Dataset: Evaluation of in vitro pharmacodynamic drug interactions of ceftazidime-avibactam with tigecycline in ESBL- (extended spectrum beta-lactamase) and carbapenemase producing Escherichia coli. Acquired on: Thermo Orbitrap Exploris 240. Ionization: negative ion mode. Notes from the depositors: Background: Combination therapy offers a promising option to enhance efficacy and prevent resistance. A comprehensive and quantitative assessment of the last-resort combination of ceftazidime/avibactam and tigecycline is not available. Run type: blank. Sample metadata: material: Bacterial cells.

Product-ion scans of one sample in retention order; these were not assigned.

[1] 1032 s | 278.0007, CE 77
61.9888 92.2
62.4374 100.0
64.1986 97.7
108.5786 76.0
143.9909 76.5
166.3506 79.9
203.8287 87.5

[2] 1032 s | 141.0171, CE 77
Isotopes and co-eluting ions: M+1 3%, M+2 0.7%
59.0139 100.0

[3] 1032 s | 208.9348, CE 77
62.0175 71.6
65.5781 65.7
67.5831 67.5
70.9165 67.7
93.7505 68.2
101.2792 100.0
113.6451 69.2
121.1255 84.1

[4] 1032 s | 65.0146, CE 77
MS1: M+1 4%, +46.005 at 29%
63.0033 3.8
65.0146 100.0

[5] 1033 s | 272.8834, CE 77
99.9258 31.7
116.9287 100.0
202.8987 4.0
272.8821 8.8

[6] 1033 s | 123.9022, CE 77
54.4888 9.2
82.5053 11.1
94.0301 13.7
111.6732 9.6
123.9023 100.0

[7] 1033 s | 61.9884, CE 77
45.9935 6.1
61.9885 100.0

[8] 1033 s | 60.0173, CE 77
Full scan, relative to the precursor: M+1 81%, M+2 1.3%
60.0173 100.0

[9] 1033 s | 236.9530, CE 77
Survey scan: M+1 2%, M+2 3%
99.9258 32.5
100.9341 4.8
116.9288 100.0
159.9569 4.4
195.8006 4.7

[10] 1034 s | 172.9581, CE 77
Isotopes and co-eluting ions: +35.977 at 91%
76.9701 27.0
136.9372 3.3
154.9476 100.0
172.9589 5.0

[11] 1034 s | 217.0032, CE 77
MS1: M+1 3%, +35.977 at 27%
59.0139 100.0
67.3954 5.1
69.4585 5.4
104.4126 5.5
104.5019 5.5
174.9924 34.2

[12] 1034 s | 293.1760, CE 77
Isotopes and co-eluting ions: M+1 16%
220.1474 59.2
221.1544 100.0
236.1065 68.1
274.8814 35.5

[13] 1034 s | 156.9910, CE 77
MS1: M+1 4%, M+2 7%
40.3775 7.5
44.8977 9.5
46.4545 9.0
56.3558 10.6
59.0140 100.0
65.9981 9.0
112.7507 11.1
120.5491 9.4

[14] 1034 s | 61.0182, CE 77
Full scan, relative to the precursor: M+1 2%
60.9933 0.7
61.0182 100.0

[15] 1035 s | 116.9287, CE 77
73.0296 5.0
99.9259 41.4
116.9287 100.0

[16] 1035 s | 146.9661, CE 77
42.6297 4.5
52.6550 5.2
58.7097 4.8
61.9885 100.0
64.4394 4.4
67.2811 5.0
94.9505 5.0
117.7729 4.8
121.8188 4.9

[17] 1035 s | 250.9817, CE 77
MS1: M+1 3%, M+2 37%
82.1426 100.0
86.2803 87.8

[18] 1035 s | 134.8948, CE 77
99.9257 12.5
134.8949 100.0

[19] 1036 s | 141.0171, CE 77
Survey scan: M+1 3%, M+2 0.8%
59.0139 100.0

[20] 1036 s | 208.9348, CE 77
70.5273 95.8
76.5941 100.0
84.3082 91.8

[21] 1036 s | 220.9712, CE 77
133.8221 41.3
166.0191 46.2
178.9840 100.0

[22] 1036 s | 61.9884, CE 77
45.9935 6.9
61.9885 100.0

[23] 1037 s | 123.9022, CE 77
40.2200 9.4
40.2657 9.3
61.4377 10.0
62.2345 11.4
94.0300 14.0
123.9022 100.0

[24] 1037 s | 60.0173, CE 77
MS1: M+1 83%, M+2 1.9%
60.0173 100.0

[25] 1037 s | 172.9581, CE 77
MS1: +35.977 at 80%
76.9702 22.9
136.9373 2.3
154.9476 100.0
172.9587 7.1

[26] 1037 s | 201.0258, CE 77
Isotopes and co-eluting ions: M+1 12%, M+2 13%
45.8407 3.0
47.1425 2.9
47.7947 3.2
52.6040 3.1
59.0139 100.0
61.6202 3.1
63.7899 3.2
121.5801 3.5
140.6809 3.1
157.0370 4.5
176.5720 4.0
201.0253 5.1

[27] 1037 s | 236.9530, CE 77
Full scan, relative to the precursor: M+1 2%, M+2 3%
65.0788 5.5
74.9532 4.9
86.9541 5.9
99.9260 33.6
116.9287 100.0
123.9188 5.3
162.9175 6.2
166.9265 4.8

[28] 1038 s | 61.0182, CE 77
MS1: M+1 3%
60.9934 1.0
61.0182 100.0

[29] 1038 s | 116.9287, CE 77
59.6258 1.5
70.1069 1.5
73.0296 5.7
96.5176 1.3
99.9260 31.5
116.9288 100.0

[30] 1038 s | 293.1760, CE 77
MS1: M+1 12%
56.9572 8.8
118.8369 10.3
220.1478 52.2
221.1551 100.0
236.1058 61.4
274.8814 38.9

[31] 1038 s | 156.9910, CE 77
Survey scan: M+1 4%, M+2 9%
42.5669 8.5
51.1180 8.5
56.7194 7.9
59.0139 100.0
63.2195 7.6
80.6519 7.9

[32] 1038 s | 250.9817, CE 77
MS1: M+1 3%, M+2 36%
106.9111 92.8
118.1287 95.4
139.0025 100.0
241.9588 97.1

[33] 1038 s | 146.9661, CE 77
40.9820 3.5
61.9885 100.0

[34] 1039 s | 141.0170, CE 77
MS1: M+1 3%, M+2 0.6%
59.0139 100.0

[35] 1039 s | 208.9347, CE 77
47.9232 100.0
78.7248 79.6
127.8759 82.3
136.5180 85.4
191.7276 84.3

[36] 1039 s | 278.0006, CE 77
85.4287 97.2
89.3343 92.5
94.9829 100.0
105.2032 92.3
155.9312 98.0
185.4801 95.3
191.2858 95.5

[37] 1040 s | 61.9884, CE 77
45.9935 6.7
61.9885 100.0

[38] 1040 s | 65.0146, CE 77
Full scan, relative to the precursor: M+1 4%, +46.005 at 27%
56.1640 4.6
65.0146 100.0

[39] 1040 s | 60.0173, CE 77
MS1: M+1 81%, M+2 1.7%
60.0173 100.0

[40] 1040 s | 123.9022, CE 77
46.8253 11.4
48.8594 13.1
62.5546 11.3
64.3736 11.4
65.0828 12.1
123.9023 100.0

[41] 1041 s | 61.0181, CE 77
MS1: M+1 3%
60.9932 1.1
61.0182 100.0

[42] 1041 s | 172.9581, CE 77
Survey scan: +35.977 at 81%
76.9703 27.0
136.9375 4.0
154.9476 100.0
172.9582 3.9

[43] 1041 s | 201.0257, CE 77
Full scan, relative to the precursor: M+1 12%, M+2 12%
59.0139 100.0
79.0948 2.2
113.9696 2.2
157.0363 7.7
201.0268 5.8

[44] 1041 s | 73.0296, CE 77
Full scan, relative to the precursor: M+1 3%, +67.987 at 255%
62.7223 5.9
73.0296 100.0

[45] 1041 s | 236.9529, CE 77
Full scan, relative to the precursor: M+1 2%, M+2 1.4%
83.2632 6.0
99.9261 32.2
116.9287 100.0
139.4534 4.9
203.8633 5.4
209.2878 5.2

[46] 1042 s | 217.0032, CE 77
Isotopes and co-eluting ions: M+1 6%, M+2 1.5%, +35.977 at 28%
59.0139 100.0
82.0018 6.6
174.9930 21.7
217.0039 8.2

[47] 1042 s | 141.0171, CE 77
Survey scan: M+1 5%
59.0139 100.0

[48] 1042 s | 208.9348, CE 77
49.8964 83.3
58.6417 73.2
59.7068 85.0
80.5130 82.3
104.3562 85.6
128.2029 74.2
166.8775 100.0

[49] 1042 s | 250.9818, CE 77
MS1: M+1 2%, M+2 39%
58.5722 85.1
169.8051 93.0
175.5254 100.0
234.1012 94.9

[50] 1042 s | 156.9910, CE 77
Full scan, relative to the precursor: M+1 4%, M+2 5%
52.0489 9.2
59.0139 100.0
125.8916 9.3

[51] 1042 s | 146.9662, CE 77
61.9885 100.0
63.4748 4.5
74.3278 4.2
89.4348 4.7
93.7754 4.1

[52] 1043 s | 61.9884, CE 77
45.9935 6.6
61.9885 100.0

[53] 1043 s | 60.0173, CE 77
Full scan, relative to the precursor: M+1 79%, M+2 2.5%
60.0173 100.0

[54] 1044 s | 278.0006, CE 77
51.6068 77.7
99.3359 100.0
130.4395 79.7
135.1335 89.3
192.2286 85.7
237.4247 80.7

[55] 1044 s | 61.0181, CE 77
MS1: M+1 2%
60.9932 0.6
61.0182 100.0

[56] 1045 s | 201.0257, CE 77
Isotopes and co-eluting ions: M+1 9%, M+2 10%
59.0140 100.0
65.8942 2.1
157.0366 6.3
201.0256 8.8

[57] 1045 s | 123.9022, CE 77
96.8748 9.3
110.0543 10.0
123.9024 100.0

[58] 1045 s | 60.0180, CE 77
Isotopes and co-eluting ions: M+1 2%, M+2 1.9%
59.0139 0.5
60.0173 100.0

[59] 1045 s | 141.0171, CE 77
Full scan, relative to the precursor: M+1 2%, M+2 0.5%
59.0139 100.0

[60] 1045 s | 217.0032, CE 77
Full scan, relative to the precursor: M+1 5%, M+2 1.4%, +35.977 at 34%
51.1730 5.3
52.5514 4.6
59.0139 100.0
67.2269 4.8
174.9927 25.3
177.9178 6.0

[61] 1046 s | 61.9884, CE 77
45.9935 6.5
61.9885 100.0

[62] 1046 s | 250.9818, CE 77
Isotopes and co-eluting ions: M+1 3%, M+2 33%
89.9293 71.0
97.5244 100.0

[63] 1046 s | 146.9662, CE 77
55.9920 5.5
61.9885 100.0

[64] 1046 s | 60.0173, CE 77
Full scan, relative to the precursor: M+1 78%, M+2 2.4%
60.0173 100.0

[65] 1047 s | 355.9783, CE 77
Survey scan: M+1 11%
61.9886 100.0
71.7619 21.9
86.5374 23.9
123.3096 21.8
126.4446 21.5
252.4278 21.2

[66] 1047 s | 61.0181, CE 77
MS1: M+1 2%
60.9931 0.7
61.0182 100.0

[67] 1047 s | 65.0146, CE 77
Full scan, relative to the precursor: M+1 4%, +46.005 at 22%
47.3277 3.4
65.0146 100.0

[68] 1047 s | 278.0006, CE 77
53.7080 89.6
54.3668 88.6
93.7839 92.3
167.3527 82.2
231.4422 91.9
265.3367 100.0

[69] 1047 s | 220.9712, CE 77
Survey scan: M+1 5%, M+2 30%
53.9357 33.5
55.0046 36.5
127.0966 35.2
158.0843 37.3
178.9841 100.0

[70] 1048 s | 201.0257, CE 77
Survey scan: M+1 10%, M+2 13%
57.8205 2.4
59.0139 100.0
110.5916 2.5
127.6096 2.4
157.0363 7.0
201.0250 6.5

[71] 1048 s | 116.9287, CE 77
57.9068 1.9
66.8987 1.6
73.0295 6.5
99.9259 31.3
116.9287 100.0

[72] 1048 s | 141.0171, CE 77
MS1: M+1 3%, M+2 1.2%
59.0139 100.0

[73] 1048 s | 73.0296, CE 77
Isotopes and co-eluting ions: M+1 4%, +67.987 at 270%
50.4055 5.7
73.0296 100.0

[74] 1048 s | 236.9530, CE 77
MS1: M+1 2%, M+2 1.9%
95.0740 6.0
99.9258 36.8
116.9287 100.0
194.9844 6.9

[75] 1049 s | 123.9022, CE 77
61.2922 10.9
67.2054 11.0
83.2615 8.8
94.0301 10.3
123.9022 100.0

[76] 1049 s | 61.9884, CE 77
45.9935 6.6
61.9884 100.0

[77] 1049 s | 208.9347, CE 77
55.4626 96.4
95.1509 90.1
126.0052 100.0

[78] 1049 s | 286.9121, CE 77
65.9176 11.0
77.2263 8.7
85.7131 10.5
86.3985 9.5
115.8325 8.3
148.6881 8.1
152.5350 7.6
214.9148 37.8
232.9249 100.0

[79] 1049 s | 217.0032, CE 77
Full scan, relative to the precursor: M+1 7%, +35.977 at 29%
59.0139 100.0
67.5548 5.7
127.4831 5.2
174.9928 28.0
217.0046 8.9

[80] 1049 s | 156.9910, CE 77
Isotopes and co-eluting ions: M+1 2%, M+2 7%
59.0139 100.0
139.1711 11.4

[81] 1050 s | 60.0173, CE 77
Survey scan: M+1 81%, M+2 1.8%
60.0173 100.0

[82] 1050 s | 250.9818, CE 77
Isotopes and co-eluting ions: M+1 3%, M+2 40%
100.7625 77.6
155.7735 100.0

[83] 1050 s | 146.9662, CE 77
61.9884 100.0
89.9159 4.6
94.8789 4.9
142.1487 4.2

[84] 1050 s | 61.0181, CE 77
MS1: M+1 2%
60.9930 0.6
61.0181 100.0

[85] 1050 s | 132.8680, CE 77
71.0138 61.3
115.0038 100.0
132.8680 94.7

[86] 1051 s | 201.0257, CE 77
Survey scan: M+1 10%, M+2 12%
59.0139 100.0
61.9243 2.4
157.0368 4.8
201.0266 6.3

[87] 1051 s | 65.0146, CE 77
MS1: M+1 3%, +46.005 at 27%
65.0146 100.0

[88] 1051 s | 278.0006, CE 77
50.9686 96.3
86.3476 99.0
124.2441 100.0

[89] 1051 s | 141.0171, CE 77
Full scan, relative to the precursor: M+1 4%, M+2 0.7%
59.0139 100.0

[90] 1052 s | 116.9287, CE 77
59.0137 2.0
73.0296 5.9
99.9260 34.6
116.9287 100.0

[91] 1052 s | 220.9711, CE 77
67.5698 26.3
109.2516 32.2
147.3978 23.5
178.9844 100.0
